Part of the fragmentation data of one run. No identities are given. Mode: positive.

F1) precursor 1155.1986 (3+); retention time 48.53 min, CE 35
1853.6868 / 12, 1893.6317 / 16, 1922.0182 / 8, 1941.1604 / 37, 1948.6379 / 7, 1951.3754 / 8, 1952.8396 / 21, 1953.9073 / 11, 1957.8044 / 100, 1959.5829 / 14, 1964.4486 / 11, 1973.1823 / 8, 1974.6632 / 6, 1975.5392 / 12, 1977.8333 / 8, 1981.0446 / 36, 1983.1090 / 9, 1986.2809 / 38, 1989.7878 / 16, 1991.6960 / 82, 1992.3430 / 9, 1999.9446 / 7

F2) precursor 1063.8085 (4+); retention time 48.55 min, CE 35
1256.0258 / 8, 1304.9846 / 100, 1337.3983 / 4, 1808.2502 / 3, 1831.6749 / 3, 1939.6918 / 2, 1945.3568 / 3, 1955.9645 / 2, 1958.3326 / 7, 1968.1322 / 3, 1973.5953 / 24, 1989.8593 / 4, 1992.2252 / 4, 1993.0551 / 8, 1999.2150 / 5

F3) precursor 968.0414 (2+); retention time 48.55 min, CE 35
421.1820 / 8, 730.4392 / 17, 742.4149 / 6, 758.1389 / 31, 787.4487 / 7, 822.5589 / 7, 839.1055 / 6, 844.5477 / 14, 853.0720 / 57, 900.5709 / 15, 909.4689 / 100, 910.1812 / 15, 950.3181 / 6, 952.6661 / 10, 1148.7480 / 18, 1193.5145 / 9, 1205.8058 / 61, 1318.9044 / 14, 1494.8375 / 31, 1514.9518 / 27, 1870.1862 / 14, 1921.5155 / 16

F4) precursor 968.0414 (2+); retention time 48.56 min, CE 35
730.3927 / 15, 742.2983 / 8, 758.2270 / 18, 787.5649 / 9, 822.6606 / 8, 853.2955 / 59, 854.2741 / 8, 900.9809 / 12, 909.7955 / 100, 910.5642 / 24, 950.6242 / 9, 952.7722 / 12, 1148.7524 / 15, 1149.7750 / 10, 1205.8040 / 38, 1206.8557 / 27, 1318.9192 / 14, 1494.8405 / 24, 1495.8718 / 23, 1514.9210 / 19, 1515.9188 / 18, 1516.8883 / 9

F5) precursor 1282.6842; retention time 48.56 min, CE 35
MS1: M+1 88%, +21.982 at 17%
576.3328 / 97, 577.4203 / 28, 609.5040 / 9, 679.2278 / 3, 773.4977 / 3, 805.3564 / 3, 820.4706 / 100, 821.4980 / 38, 827.7899 / 7, 861.4557 / 6, 983.5358 / 31, 984.6083 / 18, 1044.1715 / 5, 1053.6112 / 6, 1054.6858 / 5, 1071.5308 / 61, 1072.6047 / 38, 1082.5515 / 14, 1083.5012 / 5, 1214.0625 / 4, 1254.3960 / 6, 1265.5828 / 9

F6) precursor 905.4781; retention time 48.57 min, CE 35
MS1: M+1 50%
326.1510 / 2, 491.3212 / 15, 570.4406 / 5, 641.4280 / 5, 735.4736 / 100, 740.4819 / 33, 887.3537 / 3

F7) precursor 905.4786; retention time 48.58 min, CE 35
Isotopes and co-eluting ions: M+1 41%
491.3555 / 16, 570.2996 / 6, 641.3819 / 3, 735.4186 / 100, 740.4963 / 29, 887.5621 / 3

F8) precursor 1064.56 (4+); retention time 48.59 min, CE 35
1212.4982 / 2, 1255.8748 / 9, 1299.3762 / 4, 1305.0658 / 100, 1305.9994 / 3, 1337.2473 / 3, 1876.4440 / 2, 1888.5875 / 2, 1890.8464 / 4, 1893.8737 / 3, 1907.9867 / 16, 1910.8234 / 3, 1927.6285 / 8, 1937.3702 / 2, 1964.2625 / 8, 1972.6683 / 2, 1981.4827 / 6, 1992.5743 / 4

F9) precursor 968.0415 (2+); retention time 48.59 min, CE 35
730.5806 / 35, 742.5119 / 10, 748.5546 / 12, 758.1324 / 26, 771.8521 / 11, 787.4980 / 18, 822.5622 / 30, 839.2875 / 14, 853.1614 / 69, 895.5963 / 27, 900.7212 / 10, 909.5707 / 100, 950.5302 / 11, 952.5021 / 16, 1148.6355 / 35, 1185.9950 / 10, 1193.7780 / 19, 1205.7919 / 84, 1318.6876 / 28, 1494.9069 / 47, 1514.9435 / 39, 1866.7039 / 16

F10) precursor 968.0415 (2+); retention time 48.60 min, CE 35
730.5032 / 14, 742.4321 / 12, 758.2823 / 24, 822.8804 / 10, 853.4644 / 88, 895.8814 / 15, 901.6788 / 10, 909.9206 / 100, 910.5630 / 28, 1148.5956 / 15, 1149.7534 / 18, 1205.7289 / 25, 1206.7568 / 30, 1207.6801 / 11, 1318.7587 / 15, 1319.8323 / 12, 1494.9252 / 15, 1495.8544 / 22, 1496.9651 / 10, 1514.8345 / 14, 1515.9208 / 25, 1919.4427 / 14

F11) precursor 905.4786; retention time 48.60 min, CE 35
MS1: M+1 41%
326.1199 / 4, 491.2593 / 17, 492.2570 / 7, 570.3381 / 3, 571.3243 / 6, 642.3723 / 2, 735.5721 / 84, 736.4280 / 100, 740.4555 / 22, 741.4152 / 29, 888.6339 / 3

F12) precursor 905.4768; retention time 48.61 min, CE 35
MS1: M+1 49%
491.3710 / 14, 570.4069 / 6, 735.4047 / 100, 740.5023 / 31, 887.5684 / 2

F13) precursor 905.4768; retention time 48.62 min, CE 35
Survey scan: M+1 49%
491.2780 / 19, 492.4073 / 7, 570.2912 / 7, 571.3196 / 5, 642.4059 / 2, 735.4367 / 100, 736.4687 / 98, 740.4133 / 28, 741.4412 / 26, 888.6253 / 2

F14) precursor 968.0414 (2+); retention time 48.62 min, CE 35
730.4780 / 33, 758.1626 / 30, 822.6620 / 14, 844.7135 / 19, 853.2703 / 95, 854.0461 / 18, 895.7138 / 15, 909.5443 / 100, 910.2367 / 96, 952.6203 / 19, 1148.8258 / 22, 1149.7491 / 19, 1193.6631 / 15, 1205.7356 / 62, 1206.7756 / 47, 1319.8085 / 16, 1494.8268 / 31, 1495.9286 / 33, 1514.9899 / 28, 1516.0077 / 27, 1517.0083 / 14, 1868.7704 / 17

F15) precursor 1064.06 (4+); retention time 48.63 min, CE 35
1838.5851 / 17, 1864.9398 / 15, 1880.3176 / 20, 1898.1202 / 5, 1922.0221 / 100, 1929.1829 / 10, 1935.0115 / 5, 1939.1805 / 4, 1957.7491 / 30, 1961.0817 / 6, 1962.3258 / 9, 1967.5690 / 11, 1968.6566 / 10, 1976.6505 / 9, 1978.0237 / 69, 1981.7140 / 8, 1985.8064 / 21, 1988.4835 / 10, 1991.3348 / 7, 1993.4510 / 19, 1996.7489 / 10, 1997.4584 / 11

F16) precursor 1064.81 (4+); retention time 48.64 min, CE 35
1256.2039 / 7, 1299.2321 / 3, 1305.2848 / 100, 1352.0950 / 2, 1871.5055 / 5, 1876.9114 / 11, 1903.3627 / 2, 1908.3147 / 2, 1929.4799 / 16, 1933.0120 / 3, 1948.9657 / 2, 1958.5173 / 6, 1961.2303 / 5, 1967.3165 / 4, 1992.6005 / 5, 1994.3108 / 9, 1999.3098 / 6

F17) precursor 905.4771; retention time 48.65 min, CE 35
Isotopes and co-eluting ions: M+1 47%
326.2398 / 2, 491.2935 / 17, 492.2365 / 9, 570.3281 / 8, 571.4000 / 4, 641.2852 / 3, 735.4346 / 100, 736.4229 / 90, 740.4294 / 30, 741.4442 / 27, 887.5098 / 3

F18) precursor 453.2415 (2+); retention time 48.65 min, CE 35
166.0743 / 13, 171.0941 / 3, 245.0790 / 3, 368.1950 / 3, 370.6270 / 3, 387.2755 / 5, 415.2608 / 33, 444.4110 / 5, 491.2640 / 41, 512.2792 / 2, 570.3091 / 4, 638.4008 / 3, 641.3746 / 16, 735.4565 / 12, 740.5074 / 100

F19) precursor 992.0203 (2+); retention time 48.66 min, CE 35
743.5154 / 3, 829.9512 / 6, 868.9772 / 26, 869.7976 / 2, 875.0848 / 8, 884.0808 / 100, 892.9519 / 2, 901.9081 / 7, 965.2864 / 4, 971.1307 / 3, 973.8918 / 5, 1843.8795 / 6, 1899.3727 / 7, 1922.3724 / 5, 1933.3165 / 4, 1963.8196 / 8, 1966.8611 / 2, 1968.7933 / 21, 1975.7677 / 10

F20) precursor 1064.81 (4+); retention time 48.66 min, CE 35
1256.1841 / 10, 1299.3992 / 5, 1305.2689 / 100, 1306.1379 / 2, 1337.6273 / 4, 1351.9705 / 3, 1917.0598 / 4, 1934.9205 / 3, 1948.7682 / 4, 1968.5094 / 2, 1982.3412 / 18, 1983.3059 / 11, 1985.0746 / 3, 1988.1833 / 2, 1997.4574 / 6

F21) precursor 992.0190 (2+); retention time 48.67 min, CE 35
743.4598 / 3, 830.4949 / 7, 869.3463 / 20, 875.4612 / 7, 884.4224 / 100, 902.4053 / 4, 965.1898 / 2, 973.8192 / 3, 974.5588 / 3, 1877.4872 / 2, 1921.4587 / 2, 1977.1268 / 4

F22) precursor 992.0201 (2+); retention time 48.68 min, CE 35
868.9199 / 39, 884.0337 / 100, 973.7859 / 21, 1848.9427 / 29, 1878.2211 / 15, 1896.9105 / 24, 1902.3988 / 49, 1924.9578 / 46, 1928.2826 / 15, 1929.0900 / 29, 1937.9364 / 41, 1944.9382 / 20, 1948.8557 / 22, 1952.2893 / 41, 1954.2532 / 43, 1958.2351 / 24, 1961.4198 / 77, 1962.1344 / 78, 1968.1917 / 23, 1970.1364 / 24, 1975.1066 / 54, 1983.4617 / 25

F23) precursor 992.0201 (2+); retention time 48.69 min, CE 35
830.1031 / 5, 869.0587 / 19, 869.7080 / 3, 875.1351 / 3, 884.1201 / 100, 893.1412 / 3, 902.0511 / 6, 973.8733 / 7, 1122.5104 / 3, 1818.5040 / 3, 1900.3920 / 2, 1909.0963 / 8, 1940.0330 / 4, 1944.4073 / 3, 1946.8334 / 5, 1948.6047 / 3, 1954.0460 / 3, 1956.2341 / 3, 1980.0520 / 6

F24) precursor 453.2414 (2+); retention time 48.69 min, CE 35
166.1038 / 12, 245.0444 / 3, 265.2062 / 3, 368.2527 / 3, 370.6904 / 6, 387.3548 / 4, 415.2640 / 33, 444.2050 / 5, 491.3463 / 49, 492.4554 / 3, 512.2094 / 3, 570.3228 / 4, 641.3766 / 7, 735.3878 / 9, 740.4155 / 100, 741.4279 / 3

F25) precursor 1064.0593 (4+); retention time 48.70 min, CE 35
1212.6345 / 5, 1256.3271 / 9, 1305.3171 / 100, 1337.6727 / 5, 1900.7086 / 4, 1906.6725 / 5, 1927.4357 / 10, 1930.0790 / 3, 1936.0643 / 3, 1959.9242 / 7, 1962.5901 / 29, 1966.4626 / 3, 1968.2106 / 7, 1975.9342 / 7, 1976.5691 / 4, 1980.7537 / 6, 1982.3308 / 6, 1988.7799 / 15, 1989.4127 / 5, 1994.1471 / 10, 1996.0414 / 6, 1998.9972 / 5

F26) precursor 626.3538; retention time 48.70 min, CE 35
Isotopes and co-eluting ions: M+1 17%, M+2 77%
219.1329 / 3, 287.1038 / 3, 295.2609 / 2, 332.1046 / 26, 400.1827 / 5, 408.2536 / 2, 417.2740 / 17, 445.1634 / 100, 608.3874 / 10

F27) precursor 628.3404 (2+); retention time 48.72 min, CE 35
333.0707 / 2, 445.1285 / 4, 446.2889 / 10, 475.2489 / 49, 553.8165 / 14, 603.3812 / 13, 653.5441 / 15, 781.4943 / 100, 1007.4985 / 6, 1106.5964 / 18

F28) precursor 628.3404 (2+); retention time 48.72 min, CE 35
475.2864 / 52, 476.3756 / 7, 540.2051 / 3, 553.7217 / 9, 554.4068 / 2, 603.3316 / 12, 604.4825 / 2, 653.4048 / 15, 654.4119 / 3, 781.4673 / 100, 782.5908 / 27, 908.4927 / 3, 1007.6755 / 3, 1008.6591 / 2, 1106.5432 / 20, 1107.5747 / 9

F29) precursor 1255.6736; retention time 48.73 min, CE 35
583.4800 / 3, 682.3898 / 2, 781.5755 / 25, 908.5254 / 3, 1057.5793 / 100, 1106.5972 / 24

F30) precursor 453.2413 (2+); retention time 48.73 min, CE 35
166.1461 / 14, 245.1857 / 3, 265.2186 / 2, 368.2683 / 3, 370.5830 / 4, 387.1380 / 6, 415.1682 / 32, 444.3219 / 2, 491.3743 / 44, 512.3826 / 2, 570.3161 / 3, 638.6118 / 2, 641.4094 / 16, 735.4992 / 12, 740.4925 / 100

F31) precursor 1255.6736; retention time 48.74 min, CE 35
583.4400 / 4, 682.4274 / 3, 781.4898 / 23, 782.6003 / 8, 908.5309 / 2, 1007.6453 / 3, 1057.5837 / 100, 1058.6665 / 43, 1106.5593 / 21, 1107.7334 / 11

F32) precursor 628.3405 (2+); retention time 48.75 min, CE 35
446.2684 / 4, 475.2407 / 53, 553.7716 / 12, 603.3592 / 11, 653.5259 / 15, 716.3882 / 2, 781.4769 / 100, 908.5583 / 3, 1007.7111 / 5, 1106.5669 / 24

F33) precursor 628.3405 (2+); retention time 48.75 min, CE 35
475.2620 / 59, 476.3696 / 5, 540.2520 / 3, 553.8833 / 16, 603.3257 / 13, 653.4157 / 14, 654.4397 / 3, 781.4791 / 100, 782.5952 / 17, 1007.5425 / 7, 1106.5968 / 25, 1107.7463 / 4

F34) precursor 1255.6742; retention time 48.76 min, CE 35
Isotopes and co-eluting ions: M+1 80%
583.3370 / 4, 682.4876 / 2, 781.4654 / 23, 908.6058 / 3, 1007.6606 / 2, 1057.6406 / 100, 1106.5653 / 27, 1237.6594 / 2

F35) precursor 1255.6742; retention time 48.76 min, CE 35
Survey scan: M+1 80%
583.4283 / 3, 682.3718 / 3, 781.5226 / 25, 782.5089 / 4, 908.5118 / 3, 1007.5731 / 2, 1057.6008 / 100, 1058.6005 / 22, 1106.6113 / 26, 1107.7034 / 6

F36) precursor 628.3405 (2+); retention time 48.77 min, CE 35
475.2781 / 47, 476.3693 / 10, 540.1229 / 2, 554.0573 / 13, 603.3493 / 13, 604.4366 / 3, 653.4354 / 14, 654.4462 / 5, 781.4798 / 100, 782.4933 / 40, 1007.5059 / 5, 1008.5294 / 2, 1106.5984 / 23, 1107.6083 / 14

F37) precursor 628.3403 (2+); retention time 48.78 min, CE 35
446.2973 / 2, 475.2858 / 51, 553.8392 / 10, 603.3300 / 13, 653.4265 / 15, 781.4725 / 100, 1007.4821 / 6, 1106.6450 / 21

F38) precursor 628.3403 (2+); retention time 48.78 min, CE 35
475.2313 / 49, 476.3654 / 4, 553.8580 / 12, 603.2968 / 11, 653.4572 / 12, 781.5137 / 100, 782.6251 / 16, 1007.5853 / 4, 1106.6078 / 21, 1107.6729 / 4

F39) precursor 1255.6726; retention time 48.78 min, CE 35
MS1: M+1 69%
583.4673 / 4, 682.3699 / 2, 781.5414 / 23, 908.6066 / 3, 1007.5601 / 2, 1057.5541 / 100, 1106.6177 / 24

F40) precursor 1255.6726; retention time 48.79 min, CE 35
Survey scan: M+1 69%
583.4990 / 3, 682.4539 / 3, 781.4838 / 26, 782.4968 / 8, 908.5126 / 2, 1007.6338 / 3, 1057.5790 / 100, 1058.5724 / 36, 1106.6008 / 23, 1107.6840 / 10

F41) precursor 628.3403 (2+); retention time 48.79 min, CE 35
475.2687 / 49, 476.2826 / 8, 540.1107 / 2, 553.9401 / 10, 603.2836 / 11, 604.4172 / 2, 653.4698 / 14, 654.5759 / 3, 716.3262 / 2, 781.4913 / 100, 782.5273 / 35, 1007.4573 / 4, 1008.5283 / 3, 1106.5654 / 22, 1107.5911 / 11

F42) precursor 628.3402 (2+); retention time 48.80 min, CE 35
475.2997 / 52, 476.3436 / 10, 540.2673 / 2, 554.0199 / 10, 603.2960 / 14, 604.4254 / 4, 653.4183 / 14, 654.4857 / 6, 716.3599 / 2, 781.5125 / 100, 782.5409 / 40, 1007.4958 / 4, 1008.6378 / 3, 1106.6191 / 23, 1107.6042 / 12

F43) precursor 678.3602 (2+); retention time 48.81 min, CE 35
491.3032 / 19, 546.3540 / 5, 550.4442 / 10, 581.8795 / 7, 595.9177 / 100, 621.4391 / 28, 735.3787 / 22, 806.3858 / 9, 865.5339 / 47, 1091.6655 / 10, 1190.6626 / 5

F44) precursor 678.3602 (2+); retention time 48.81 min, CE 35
326.2709 / 2, 491.3247 / 15, 492.3657 / 3, 546.5246 / 6, 550.4037 / 9, 581.8347 / 4, 582.4717 / 3, 596.0781 / 100, 597.2585 / 3, 621.4127 / 20, 622.4266 / 5, 669.4916 / 4, 735.4131 / 17, 736.3809 / 5, 806.4755 / 7, 807.4620 / 2, 865.5439 / 31, 866.6169 / 13, 1091.6888 / 9, 1092.7380 / 5, 1190.6963 / 3, 1191.6174 / 3

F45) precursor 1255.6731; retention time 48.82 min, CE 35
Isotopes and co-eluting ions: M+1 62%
583.4655 / 4, 584.3880 / 3, 682.5645 / 2, 781.4567 / 12, 782.4933 / 22, 783.4982 / 3, 909.6781 / 3, 1057.7126 / 27, 1058.5820 / 100, 1059.6344 / 23, 1106.7775 / 7, 1107.6265 / 29, 1108.7546 / 5, 1238.6094 / 3

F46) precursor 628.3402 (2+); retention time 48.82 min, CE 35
475.2738 / 43, 476.2974 / 25, 477.3228 / 8, 540.5402 / 3, 554.2454 / 13, 554.9631 / 2, 603.3317 / 10, 604.3242 / 10, 605.2648 / 2, 653.4629 / 7, 654.4596 / 14, 655.4680 / 3, 781.5211 / 58, 782.5275 / 100, 783.5289 / 24, 1008.5449 / 4, 1009.4859 / 2, 1106.7080 / 7, 1107.6459 / 27, 1108.6237 / 10

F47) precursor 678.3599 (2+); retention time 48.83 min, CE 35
491.3110 / 19, 546.3427 / 7, 550.4605 / 11, 581.9263 / 8, 595.9332 / 100, 621.4559 / 29, 669.4009 / 2, 735.3832 / 23, 806.4304 / 10, 865.5620 / 44, 866.5356 / 3, 1091.6050 / 14, 1190.6268 / 5

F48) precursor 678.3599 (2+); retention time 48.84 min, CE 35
326.2828 / 2, 491.3102 / 14, 492.4666 / 2, 546.4710 / 5, 550.3868 / 9, 551.4881 / 3, 581.9555 / 4, 582.6078 / 3, 596.0612 / 100, 597.0626 / 2, 621.4413 / 26, 622.5423 / 5, 735.4083 / 16, 736.4682 / 6, 806.4067 / 7, 807.5226 / 3, 865.5234 / 28, 866.6136 / 12, 1091.6455 / 9, 1092.8125 / 5

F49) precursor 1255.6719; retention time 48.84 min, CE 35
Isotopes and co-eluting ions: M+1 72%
583.4255 / 2, 584.4055 / 2, 781.4888 / 12, 782.5132 / 21, 783.4777 / 2, 909.5601 / 2, 1008.6437 / 2, 1057.5804 / 20, 1058.5894 / 100, 1059.5443 / 16, 1106.8455 / 6, 1107.6604 / 25, 1108.7062 / 4, 1238.6036 / 3

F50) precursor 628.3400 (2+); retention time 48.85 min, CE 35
475.2941 / 37, 476.3289 / 25, 477.3187 / 7, 540.3008 / 2, 554.3327 / 14, 603.3338 / 10, 604.3538 / 10, 653.4313 / 12, 654.4393 / 14, 655.4907 / 2, 781.5001 / 58, 782.4971 / 100, 783.5732 / 24, 1008.4852 / 5, 1106.7109 / 9, 1107.6272 / 30, 1108.6533 / 9

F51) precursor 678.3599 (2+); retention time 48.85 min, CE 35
491.3588 / 28, 492.3797 / 6, 546.6423 / 9, 550.3975 / 13, 551.4863 / 5, 581.9179 / 6, 582.6479 / 5, 595.9326 / 100, 596.5414 / 92, 621.4691 / 36, 622.4685 / 13, 735.4533 / 27, 736.4458 / 12, 806.4688 / 12, 807.5067 / 6, 865.5926 / 54, 866.6002 / 29, 867.5788 / 5, 1091.6477 / 13, 1092.6541 / 7, 1093.7028 / 4, 1190.6409 / 5

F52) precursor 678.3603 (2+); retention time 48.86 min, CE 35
326.1638 / 2, 491.2650 / 18, 546.3261 / 7, 550.3519 / 10, 581.8378 / 8, 595.8852 / 100, 621.4528 / 30, 735.4274 / 21, 806.4208 / 8, 865.5295 / 40, 1091.5985 / 13, 1190.6190 / 5

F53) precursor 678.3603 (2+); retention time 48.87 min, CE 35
491.3121 / 14, 492.3843 / 2, 546.5789 / 4, 550.4094 / 10, 582.1420 / 7, 596.0573 / 100, 621.4234 / 21, 622.5363 / 5, 735.3972 / 15, 736.5257 / 5, 806.4709 / 7, 807.3929 / 3, 865.5471 / 26, 866.5725 / 12, 1091.6344 / 9, 1092.6125 / 5, 1190.6030 / 2

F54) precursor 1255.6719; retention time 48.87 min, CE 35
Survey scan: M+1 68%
583.4303 / 3, 584.3978 / 2, 682.4347 / 2, 683.5052 / 2, 781.4899 / 11, 782.4788 / 23, 909.5500 / 3, 1008.5935 / 3, 1057.7124 / 29, 1058.5807 / 100, 1059.5770 / 14, 1106.7310 / 5, 1107.6383 / 29, 1108.6089 / 3, 1238.6553 / 3

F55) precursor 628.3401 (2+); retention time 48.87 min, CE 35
475.2171 / 42, 476.2458 / 25, 477.3024 / 8, 540.4866 / 3, 554.3478 / 17, 603.3315 / 9, 604.3707 / 8, 605.4499 / 3, 653.4660 / 11, 654.4794 / 15, 655.4900 / 3, 717.3951 / 2, 781.4818 / 60, 782.4825 / 100, 783.6089 / 24, 1007.6121 / 2, 1008.5794 / 5, 1106.7686 / 7, 1107.6022 / 29, 1108.6147 / 12

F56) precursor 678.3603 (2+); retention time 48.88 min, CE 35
326.1997 / 3, 491.2916 / 24, 492.3137 / 4, 546.3693 / 6, 546.9948 / 4, 550.4291 / 13, 551.3974 / 4, 582.1084 / 12, 595.8797 / 100, 596.5440 / 82, 621.4334 / 31, 622.4962 / 10, 669.5529 / 6, 735.4355 / 26, 736.4547 / 9, 806.4504 / 8, 807.4116 / 5, 865.5244 / 42, 866.5394 / 22, 1091.6245 / 13, 1092.6531 / 9, 1190.6843 / 4

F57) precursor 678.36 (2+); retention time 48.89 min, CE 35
326.1648 / 4, 491.2922 / 28, 492.3853 / 6, 546.5616 / 9, 550.3603 / 16, 551.4826 / 6, 582.1599 / 11, 595.9109 / 100, 596.5451 / 100, 621.4289 / 41, 622.4946 / 11, 669.4467 / 7, 735.4059 / 32, 736.4238 / 15, 806.3989 / 13, 807.4378 / 6, 865.5603 / 49, 866.5566 / 30, 867.5342 / 9, 1091.6339 / 12, 1092.6376 / 10, 1190.7611 / 5

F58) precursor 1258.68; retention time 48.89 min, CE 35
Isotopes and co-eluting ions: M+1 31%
583.5648 / 3, 584.4410 / 2, 781.4570 / 12, 782.5246 / 15, 783.5374 / 15, 1008.8187 / 2, 1057.5978 / 6, 1058.7849 / 47, 1059.6097 / 100, 1060.6208 / 27, 1106.5977 / 5, 1107.7794 / 11, 1108.6581 / 29, 1109.8103 / 4, 1239.6555 / 2

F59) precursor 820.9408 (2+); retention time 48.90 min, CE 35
312.9166 / 19, 394.2268 / 36, 410.3223 / 51, 411.1988 / 21, 470.3362 / 23, 507.4018 / 44, 542.3442 / 61, 557.5115 / 36, 558.2764 / 20, 560.6394 / 24, 661.5334 / 20, 663.4116 / 25, 671.3265 / 44, 689.2353 / 100, 698.1819 / 32, 706.1926 / 43, 709.9357 / 52, 712.7867 / 80, 768.6656 / 18, 802.5140 / 64, 803.3476 / 21, 1081.1128 / 26

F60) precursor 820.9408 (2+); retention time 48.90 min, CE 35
659.0876 / 7, 682.5034 / 4, 697.9965 / 34, 704.1042 / 6, 713.0532 / 100, 722.1076 / 6, 730.8905 / 4, 731.5841 / 2, 743.4499 / 5, 794.1191 / 2, 803.0184 / 35, 880.4937 / 3

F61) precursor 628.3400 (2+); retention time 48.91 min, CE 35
475.2782 / 33, 476.3626 / 34, 477.3133 / 35, 478.2863 / 14, 554.1494 / 11, 555.0464 / 12, 603.3829 / 8, 604.3254 / 13, 605.3051 / 11, 653.4770 / 7, 654.4410 / 13, 655.3257 / 9, 781.4622 / 45, 782.5411 / 100, 783.5499 / 86, 784.5837 / 40, 1009.6550 / 4, 1010.6738 / 5, 1106.6011 / 5, 1107.7262 / 21, 1108.6566 / 20, 1109.6731 / 25

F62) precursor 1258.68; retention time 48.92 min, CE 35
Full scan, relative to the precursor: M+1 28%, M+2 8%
583.4174 / 2, 781.5306 / 9, 782.5126 / 15, 783.5255 / 18, 1057.9917 / 11, 1058.8275 / 39, 1059.6128 / 100, 1060.5737 / 16, 1106.5490 / 5, 1107.8019 / 11, 1108.6357 / 24, 1109.7454 / 3, 1239.5266 / 3

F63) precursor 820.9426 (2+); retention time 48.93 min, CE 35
610.9671 / 2, 658.8442 / 5, 664.9440 / 2, 671.8625 / 2, 682.3879 / 3, 689.4978 / 4, 697.9360 / 23, 712.9492 / 100, 721.9755 / 5, 730.9108 / 4, 743.6286 / 6, 780.6472 / 3, 794.0065 / 4, 802.7679 / 25, 880.4057 / 2, 896.5740 / 2, 1133.7925 / 2

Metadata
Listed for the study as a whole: food metagenome, blank sample
MS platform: LTQ-FT (Thermo Fisher Scientific)
This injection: food: Lactic acid bacteria beverages; organism: food metagenome
Title: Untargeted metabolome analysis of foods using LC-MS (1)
